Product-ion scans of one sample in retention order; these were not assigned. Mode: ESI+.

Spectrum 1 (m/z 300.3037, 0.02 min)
++++ above 50% of base peak: 95.085, 103.076
+++ 20-50%: 97.065, 101.058, 104.079, 107.087, 109.100, 117.091, 135.117, 147.130
++ 5-20%: 91.051, 92.057, 93.068, 111.085, 115.054, 121.099, 122.105, 124.121, 131.104, 131.928, 149.136, 164.893, 183.909, 187.168, 189.865, 203.933, 208.909, 262.949

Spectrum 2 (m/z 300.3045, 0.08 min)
++++ above 50% of base peak: 103.075, 117.092
+++ 20-50%: 91.056, 93.097, 97.066, 121.102, 135.116, 228.007, 274.904
++ 5-20%: 93.076, 95.089, 111.115, 127.863, 128.952, 149.130, 153.125, 161.013, 171.866, 172.862, 177.162, 177.983, 188.888, 208.936, 209.929, 225.939, 229.075, 244.899, 300.304

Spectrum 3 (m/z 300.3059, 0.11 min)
++++ above 50% of base peak: 103.074
+++ 20-50%: 97.064, 107.089, 109.104, 117.090, 121.100
++ 5-20%: 89.060, 95.085, 101.067, 115.991, 123.116, 135.119, 136.117, 141.972, 142.943, 145.897, 150.911, 151.149, 153.129, 159.140, 164.910, 187.026, 188.036, 190.884, 226.913, 230.871, 231.867, 232.886

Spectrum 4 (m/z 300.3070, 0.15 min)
++++ above 50% of base peak: 103.077, 107.084, 117.091
+++ 20-50%: 93.070, 109.100, 111.080, 121.104, 131.106, 135.115
++ 5-20%: 97.098, 99.081, 109.039, 111.116, 112.082, 128.896, 131.000, 135.977, 136.905, 140.907, 157.962, 163.150, 167.915, 180.003, 181.156, 226.874, 229.215, 264.909, 268.838

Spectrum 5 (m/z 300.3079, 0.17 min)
++++ above 50% of base peak: 103.075
+++ 20-50%: 95.085, 97.063, 117.090, 131.106
++ 5-20%: 91.058, 93.069, 97.103, 104.078, 109.102, 111.116, 112.123, 119.088, 120.091, 120.905, 121.100, 123.160, 139.112, 139.957, 154.133, 176.889, 205.120, 206.887, 215.205, 232.924, 242.154, 260.942, 284.239

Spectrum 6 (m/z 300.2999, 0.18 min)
++++ above 50% of base peak: 103.074, 107.083, 117.092
+++ 20-50%: 97.064, 109.104, 121.099, 131.107, 135.117, 139.112, 163.053, 174.902, 194.941, 203.029, 218.020, 267.166
++ 5-20%: 101.059, 111.118, 115.077, 126.101, 133.100, 137.964, 170.933, 172.864, 202.116, 208.883, 261.024, 295.179, 300.296

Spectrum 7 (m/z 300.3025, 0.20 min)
++++ above 50% of base peak: 93.068, 103.075, 107.087, 117.090, 121.101
+++ 20-50%: 91.053, 95.010, 109.106, 111.081, 135.117, 149.132, 167.915, 174.156, 177.158, 189.961, 201.182, 204.088
++ 5-20%: 97.062, 108.097, 131.109, 141.969, 170.868, 187.878, 204.957, 215.201, 218.838, 218.878, 226.913

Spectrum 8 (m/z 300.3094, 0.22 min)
++++ above 50% of base peak: 97.063, 103.076, 117.091
+++ 20-50%: 91.053, 93.069, 95.089, 104.079, 110.106, 121.102, 122.906, 132.110, 135.114, 139.109, 144.868, 153.131, 155.084, 161.132, 167.910, 176.855, 187.165, 212.897, 217.038, 262.937, 296.829
++ 5-20%: 115.075, 137.047, 179.142, 257.835

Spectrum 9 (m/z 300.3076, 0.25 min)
++++ above 50% of base peak: 103.075, 117.091, 135.118
+++ 20-50%: 95.085, 97.104, 101.058, 107.085, 108.089, 111.082, 111.113, 121.099, 125.098, 138.893, 158.927, 193.879, 283.090
++ 5-20%: 109.100, 117.111, 118.093, 136.121, 154.934, 159.141, 166.977, 191.178, 204.889, 211.908, 215.201, 216.904

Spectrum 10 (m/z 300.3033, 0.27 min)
++++ above 50% of base peak: 103.076
+++ 20-50%: 117.090
++ 5-20%: 96.088, 97.101, 111.115, 115.076, 118.092, 121.102, 123.116, 124.967, 131.107, 131.929, 134.078, 135.101, 135.118, 136.875, 145.129, 156.888, 173.865, 174.984, 176.915, 178.167, 182.873, 183.914, 185.929, 203.986, 209.903, 226.897

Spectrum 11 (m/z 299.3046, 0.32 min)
++++ above 50% of base peak: 103.075, 107.085, 117.091
+++ 20-50%: 97.064, 97.102, 103.101, 109.101, 111.081, 127.110, 131.978, 135.116, 140.070, 149.134, 155.970, 163.146, 200.983, 203.977, 222.920, 233.952
++ 5-20%: 101.060, 118.095, 118.920, 119.098, 136.118, 147.033, 159.146, 216.905, 227.105

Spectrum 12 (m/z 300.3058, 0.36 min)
++++ above 50% of base peak: 95.087, 103.075, 107.085
+++ 20-50%: 93.078, 97.102, 104.077, 109.099, 117.091, 118.094, 121.101, 125.098, 129.878, 131.106, 156.889, 165.126, 182.907, 198.882, 216.922, 290.893
++ 5-20%: 97.968, 125.131, 135.116, 146.125, 151.108, 192.917, 231.085, 277.895, 278.848

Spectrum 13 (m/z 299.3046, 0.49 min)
++++ above 50% of base peak: 103.075, 117.090
+++ 20-50%: 97.101, 109.100, 111.118
++ 5-20%: 92.950, 93.073, 95.086, 96.935, 101.061, 108.975, 110.102, 129.127, 129.882, 135.117, 149.130, 173.152, 177.921, 179.180, 187.164, 189.174, 195.169, 209.189, 212.868, 224.898, 230.856, 249.925, 254.849

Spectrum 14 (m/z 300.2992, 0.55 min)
++++ above 50% of base peak: 103.076, 107.086, 109.101
+++ 20-50%: 95.087, 97.099, 104.077, 109.064, 115.114, 117.090, 121.101, 125.129, 131.001, 135.118, 136.121, 156.971, 159.135, 159.921, 177.884, 189.005, 209.189, 212.870, 219.918, 222.969, 223.818, 226.910, 232.861, 277.811, 277.921

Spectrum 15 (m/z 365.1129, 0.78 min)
++++ above 50% of base peak: 131.001, 133.051, 190.048, 198.894, 203.052, 206.041, 208.861, 232.966, 234.872, 240.941, 247.018, 248.918, 257.867, 260.902, 263.045, 264.943, 278.931, 292.911, 293.900, 298.824, 307.102, 338.899, 341.002, 363.142
+++ 20-50%: 192.994, 207.882, 216.907, 358.962

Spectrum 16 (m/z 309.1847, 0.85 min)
++++ above 50% of base peak: 166.084
++ 5-20%: 91.956, 98.976, 100.112, 108.961, 122.095, 130.982, 132.960, 134.060, 152.915, 156.888, 159.063, 164.911, 166.898, 173.015, 182.883, 184.027, 189.953, 191.858, 192.039, 200.985, 209.063, 214.928, 220.883, 250.976, 261.900, 272.881, 298.023

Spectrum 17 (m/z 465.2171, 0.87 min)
++++ above 50% of base peak: 303.158, 304.159, 426.011
+++ 20-50%: 103.986, 217.998, 250.988, 253.864, 270.002, 285.060, 288.882, 315.931, 316.948, 319.832, 330.998, 355.027, 365.365, 383.248, 465.214
++ 5-20%: 185.959, 218.084, 241.071, 262.008, 295.897, 298.861, 333.832, 333.882, 367.435, 414.817

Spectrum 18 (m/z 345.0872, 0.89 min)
++++ above 50% of base peak: 98.984, 101.946, 128.990, 130.935, 168.868, 194.904, 205.873, 243.984, 256.841, 284.881, 334.887
+++ 20-50%: 113.988, 148.006, 158.926, 184.875, 191.898, 242.051, 262.900, 263.907, 272.928, 275.920, 278.894, 285.879, 303.857, 304.900, 305.913, 328.872, 342.847

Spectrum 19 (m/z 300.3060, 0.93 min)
++++ above 50% of base peak: 103.076, 104.078, 107.085, 109.100, 117.092, 149.132
+++ 20-50%: 93.066, 94.073, 97.064, 97.101, 105.995, 111.079, 117.931, 121.102, 126.080, 131.001, 131.108, 136.005, 137.962, 140.110, 140.907, 187.170, 191.871, 199.110, 208.995, 217.861, 240.873, 254.845

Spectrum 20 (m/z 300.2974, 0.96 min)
++++ above 50% of base peak: 97.102, 103.077, 104.077, 107.085, 109.098, 117.090, 149.132
+++ 20-50%: 93.071, 95.086, 98.067, 103.039, 105.070, 113.068, 113.096, 115.074, 127.971, 135.115, 157.966, 161.096, 188.870, 201.044, 281.147
++ 5-20%: 98.102, 98.975, 127.112, 131.106, 210.902, 229.876

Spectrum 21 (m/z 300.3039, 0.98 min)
++++ above 50% of base peak: 117.091
+++ 20-50%: 103.076, 121.103
++ 5-20%: 90.061, 93.068, 97.064, 98.066, 98.105, 99.071, 100.019, 107.086, 113.058, 131.108, 139.121, 145.122, 153.934, 156.891, 156.926, 174.985, 190.865, 191.930, 198.994, 209.078, 237.947, 271.784, 275.896, 279.103, 281.065

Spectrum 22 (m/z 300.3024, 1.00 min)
++++ above 50% of base peak: 103.074, 107.086, 111.079, 117.091, 135.116
+++ 20-50%: 97.100, 104.077, 109.100, 118.095, 123.115, 131.106, 173.999, 183.965, 255.912
++ 5-20%: 93.070, 101.099, 105.069, 111.115, 114.947, 121.098, 133.977, 168.878, 180.893, 185.930, 193.927, 235.916, 236.089, 244.879

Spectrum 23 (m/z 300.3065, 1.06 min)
++++ above 50% of base peak: 103.075, 117.091
+++ 20-50%: 93.070, 97.065, 109.099, 121.099, 125.096, 131.108, 135.116, 145.123, 172.868, 254.885
++ 5-20%: 95.085, 98.064, 104.077, 111.079, 127.984, 134.881, 139.112, 140.896, 143.139, 177.176, 194.964, 195.174, 212.000, 223.932, 226.868, 257.881

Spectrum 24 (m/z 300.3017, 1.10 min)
++++ above 50% of base peak: 97.100, 103.075, 117.091
+++ 20-50%: 89.058, 94.071, 105.069, 107.084, 123.118, 125.097, 131.107, 135.114, 153.143, 165.946, 167.140, 169.078, 169.933, 177.035, 195.014, 206.887, 208.900, 247.897, 250.982
++ 5-20%: 97.065, 101.936, 111.116, 112.086, 141.071, 167.985

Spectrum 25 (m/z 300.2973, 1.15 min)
++++ above 50% of base peak: 103.075, 117.091
+++ 20-50%: 95.085, 97.065, 107.083, 121.101, 135.111, 149.131
++ 5-20%: 98.067, 108.977, 109.102, 114.953, 137.019, 140.115, 151.936, 153.125, 157.990, 160.933, 167.028, 168.029, 176.913, 181.161, 182.889, 182.955, 183.909, 190.016, 202.875, 233.109

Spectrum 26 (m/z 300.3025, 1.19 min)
++++ above 50% of base peak: 103.075, 111.117
+++ 20-50%: 95.084, 97.101, 117.093, 170.865, 211.876, 266.908, 300.299
++ 5-20%: 97.065, 107.085, 112.075, 135.118, 137.132, 139.112, 142.939, 158.956, 168.929, 172.004, 178.895, 185.011, 215.202, 219.916, 230.927, 237.910, 264.993, 270.830, 293.803

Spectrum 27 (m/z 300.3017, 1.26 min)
++++ above 50% of base peak: 117.090
+++ 20-50%: 97.100, 103.075, 125.097, 135.118
++ 5-20%: 91.055, 93.069, 94.996, 96.089, 97.064, 97.965, 104.081, 107.091, 109.101, 113.063, 130.887, 138.969, 160.026, 178.176, 181.981, 182.939, 187.109, 190.912, 205.935, 261.893, 266.994, 284.842, 284.890

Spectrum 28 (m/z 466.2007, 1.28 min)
++++ above 50% of base peak: 304.139
+++ 20-50%: 426.015
++ 5-20%: 142.088, 161.978, 187.006, 200.010, 238.014, 252.123, 259.015, 262.004, 276.912, 284.900, 305.142, 306.149, 332.225, 335.865, 349.405, 351.825, 355.111, 355.830, 361.920, 374.032, 383.244, 388.965, 389.814, 401.260, 413.866, 427.014

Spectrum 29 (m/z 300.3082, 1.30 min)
++++ above 50% of base peak: 97.102, 103.075, 105.070, 107.085, 109.100, 117.092
+++ 20-50%: 91.053, 91.066, 94.074, 95.087, 103.055, 116.068, 125.095, 131.109, 150.133, 174.906, 176.935, 217.035, 220.880, 226.947
++ 5-20%: 111.081, 130.050, 157.101, 158.928, 173.154, 208.893, 234.901, 256.897

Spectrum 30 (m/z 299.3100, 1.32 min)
++++ above 50% of base peak: 117.091
+++ 20-50%: 93.069, 95.099, 97.099, 101.096, 103.075, 112.121, 121.100, 131.106, 149.130, 204.875, 243.918
++ 5-20%: 89.059, 95.086, 107.084, 109.100, 111.081, 113.089, 118.092, 127.884, 135.114, 139.113, 154.912, 184.907, 208.879, 226.838, 226.909, 277.137

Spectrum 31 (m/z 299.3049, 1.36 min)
++++ above 50% of base peak: 103.074
+++ 20-50%: 97.101, 117.091
++ 5-20%: 95.085, 104.078, 105.078, 107.086, 109.099, 111.116, 115.111, 121.105, 123.119, 123.953, 133.099, 135.116, 157.042, 158.925, 168.868, 178.893, 179.141, 182.867, 191.176, 201.186, 204.940, 223.921, 224.042, 256.265, 279.813

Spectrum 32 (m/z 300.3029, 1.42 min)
++++ above 50% of base peak: 103.075
+++ 20-50%: 91.054, 95.083, 107.085, 115.080, 117.094, 121.104, 145.126, 176.979, 190.080, 202.875, 208.901, 252.889, 261.909
++ 5-20%: 93.070, 105.069, 108.093, 118.093, 125.094, 131.106, 162.875, 170.914, 177.163, 200.863, 207.973, 220.883, 229.214, 231.941

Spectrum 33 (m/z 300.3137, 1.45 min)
++++ above 50% of base peak: 103.073, 117.090
+++ 20-50%: 95.084, 99.081, 103.092, 107.084, 111.082, 121.099, 149.133, 182.986, 230.966
++ 5-20%: 93.070, 98.067, 104.076, 105.002, 115.077, 125.094, 170.219, 172.863, 173.051, 174.876, 178.922, 181.942, 189.879, 211.064, 252.854, 282.865, 285.955

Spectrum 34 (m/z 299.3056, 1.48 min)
++++ above 50% of base peak: 103.076
+++ 20-50%: 93.069, 97.102, 117.091, 121.100, 135.116
++ 5-20%: 95.084, 97.065, 104.076, 107.087, 111.076, 112.084, 122.025, 126.104, 131.107, 132.980, 136.904, 148.973, 172.932, 174.896, 188.878, 193.014, 195.906, 196.861, 210.900, 228.924, 247.125, 279.947

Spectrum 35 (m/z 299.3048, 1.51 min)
++++ above 50% of base peak: 103.075, 117.091
+++ 20-50%: 107.084, 111.119, 125.097, 135.117, 299.303
++ 5-20%: 95.084, 108.088, 109.099, 111.078, 117.116, 120.909, 121.104, 122.023, 131.107, 137.967, 145.123, 146.939, 147.000, 150.949, 160.023, 174.016, 189.956, 197.890, 243.913, 260.852, 262.936

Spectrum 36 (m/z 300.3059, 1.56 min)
++++ above 50% of base peak: 103.075, 117.091, 121.101
+++ 20-50%: 93.069, 95.088, 97.064, 131.105, 244.877
++ 5-20%: 89.060, 91.059, 97.102, 107.089, 122.101, 125.097, 134.963, 140.045, 145.122, 153.126, 164.970, 168.938, 186.929, 187.934, 190.875, 215.203, 229.057, 236.908, 238.913, 286.065

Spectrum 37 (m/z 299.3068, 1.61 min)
++++ above 50% of base peak: 103.074
+++ 20-50%: 97.062, 104.079, 107.085, 117.090, 121.103, 131.104, 145.123, 159.136, 171.033
++ 5-20%: 91.055, 96.086, 109.099, 112.075, 124.925, 125.098, 132.107, 133.107, 149.094, 153.125, 155.972, 181.862, 213.083, 213.130, 214.894, 227.880, 244.936, 265.156

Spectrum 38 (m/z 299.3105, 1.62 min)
++++ above 50% of base peak: 103.076, 117.092
+++ 20-50%: 95.084, 97.064, 97.101, 107.087, 109.101, 125.094, 131.104
++ 5-20%: 91.053, 93.070, 102.925, 111.081, 135.115, 140.069, 162.000, 163.837, 199.135, 202.871, 205.917, 208.944, 212.921, 219.894, 219.910, 244.936, 247.226, 259.113, 260.934

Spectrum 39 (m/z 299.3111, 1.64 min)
++++ above 50% of base peak: 95.086, 103.076, 107.085, 117.092
+++ 20-50%: 97.104, 109.101, 121.103, 123.117, 206.936, 223.876, 287.062
++ 5-20%: 92.895, 93.075, 104.081, 111.082, 120.907, 125.099, 129.088, 130.093, 136.119, 140.116, 140.922, 148.978, 159.890, 164.897, 177.165, 180.886, 261.084

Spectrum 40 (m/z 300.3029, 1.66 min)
++++ above 50% of base peak: 103.076
+++ 20-50%: 97.063, 97.100, 107.085, 117.093, 121.100
++ 5-20%: 91.055, 95.084, 98.105, 111.079, 121.991, 123.120, 126.055, 131.106, 133.103, 137.102, 139.987, 170.859, 170.955, 178.923, 183.981, 207.071, 211.861, 239.907, 257.032, 272.942, 288.826, 300.301

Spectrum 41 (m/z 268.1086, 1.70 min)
++++ above 50% of base peak: 136.062
+++ 20-50%: 94.039, 119.036
++ 5-20%: 91.055, 96.962, 118.915, 118.942, 130.964, 136.904, 138.941, 140.958, 150.885, 152.921, 156.990, 167.923, 169.934, 169.989, 178.881, 179.971, 193.098, 193.988, 201.927, 203.939, 210.956, 213.071, 214.936, 226.889, 266.120

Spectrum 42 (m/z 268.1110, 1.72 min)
++++ above 50% of base peak: 136.062
+++ 20-50%: 137.064
++ 5-20%: 119.038, 120.080, 147.016, 153.933, 154.915, 156.891, 157.987, 162.936, 169.929, 170.864, 185.011, 185.928, 187.914, 188.915, 200.924, 209.083, 212.890, 224.921, 225.979, 236.856
+ below 5%: 119.102, 132.901, 142.998, 167.916, 170.098, 201.917

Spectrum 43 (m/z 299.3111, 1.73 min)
++++ above 50% of base peak: 107.085, 117.091
+++ 20-50%: 97.101, 103.075, 121.101, 131.105, 149.132
++ 5-20%: 93.067, 96.088, 100.968, 108.090, 111.079, 112.088, 113.009, 127.990, 139.112, 141.863, 145.121, 155.972, 171.025, 173.009, 176.941, 182.908, 182.924, 211.066, 219.899, 244.928, 295.181

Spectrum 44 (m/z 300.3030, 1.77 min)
++++ above 50% of base peak: 103.074
+++ 20-50%: 95.085, 107.084, 133.099, 159.139
++ 5-20%: 97.066, 97.101, 101.058, 101.093, 121.103, 125.032, 125.121, 129.973, 130.976, 136.927, 177.884, 178.928, 181.155, 186.004, 191.946, 201.183, 222.900, 226.924, 234.984, 251.927, 263.135, 263.934, 265.841

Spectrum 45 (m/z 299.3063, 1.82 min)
++++ above 50% of base peak: 103.075, 117.090
+++ 20-50%: 93.068, 95.087, 97.064, 107.085, 109.102, 112.992, 131.106, 160.906, 201.920, 215.926, 228.009, 248.869, 267.260
++ 5-20%: 104.078, 121.965, 133.964, 134.912, 136.933, 137.130, 142.017, 154.911, 172.887, 177.164, 178.036, 179.179, 201.184

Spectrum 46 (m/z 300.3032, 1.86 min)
++++ above 50% of base peak: 103.076, 117.092
+++ 20-50%: 93.071, 95.085, 113.058, 118.095, 121.102, 125.095, 135.115, 136.118, 153.178, 173.156, 188.877, 191.083, 202.975, 209.930, 230.839, 233.920, 240.890, 254.956, 256.096
++ 5-20%: 101.097, 109.102, 135.946, 172.869, 212.033, 229.047, 294.904

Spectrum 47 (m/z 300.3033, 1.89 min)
++++ above 50% of base peak: 103.075
+++ 20-50%: 95.085, 97.064, 139.111, 215.201
++ 5-20%: 93.066, 107.083, 111.080, 115.074, 115.110, 117.089, 118.092, 123.123, 125.096, 133.018, 136.066, 144.889, 149.132, 173.151, 174.935, 179.982, 188.878, 190.889, 200.900, 208.879, 213.977, 239.955, 249.057

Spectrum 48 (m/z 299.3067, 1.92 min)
++++ above 50% of base peak: 103.075, 121.101, 149.132
+++ 20-50%: 91.053, 93.069, 95.081, 101.060, 109.101, 111.078, 117.093, 131.104, 133.922, 159.144, 201.945
++ 5-20%: 97.101, 109.989, 123.121, 133.099, 138.878, 160.039, 169.095, 199.896, 205.033, 212.954, 213.924, 215.901, 218.980, 219.877

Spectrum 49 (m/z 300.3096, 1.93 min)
++++ above 50% of base peak: 103.076, 117.091
+++ 20-50%: 93.071, 99.078, 125.098, 131.085, 131.111, 134.953, 149.132, 154.939, 156.976, 172.983, 214.907, 232.931
++ 5-20%: 93.057, 97.101, 109.100, 115.957, 135.117, 150.985, 151.039, 158.973, 160.042, 168.956, 173.151, 201.885, 244.924, 275.829

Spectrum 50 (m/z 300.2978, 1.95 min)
++++ above 50% of base peak: 103.076, 117.091, 131.105
+++ 20-50%: 93.070, 95.083, 97.100, 107.084, 109.100, 121.101, 135.117, 139.113, 167.141, 214.912, 236.863
++ 5-20%: 97.065, 111.082, 112.120, 122.058, 123.120, 136.928, 158.928, 164.931, 174.157, 177.161, 185.188, 186.987, 215.079, 226.916

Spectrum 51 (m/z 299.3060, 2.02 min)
++++ above 50% of base peak: 93.068, 95.086, 103.075, 117.090
+++ 20-50%: 97.100, 107.091, 109.099, 110.103, 118.917, 123.116, 131.114, 136.120, 136.931, 138.956, 140.068, 140.112, 163.149, 163.883, 167.916, 181.049, 215.095, 217.167, 218.876, 228.889, 230.928, 258.898, 263.934, 299.310

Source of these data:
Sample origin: Tinospora crispa
Mass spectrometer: maXis
Sample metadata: material: stem extract; method: maXis QTOF, LC-MS/MS
Title: Tinospora crispa stem
MassIVE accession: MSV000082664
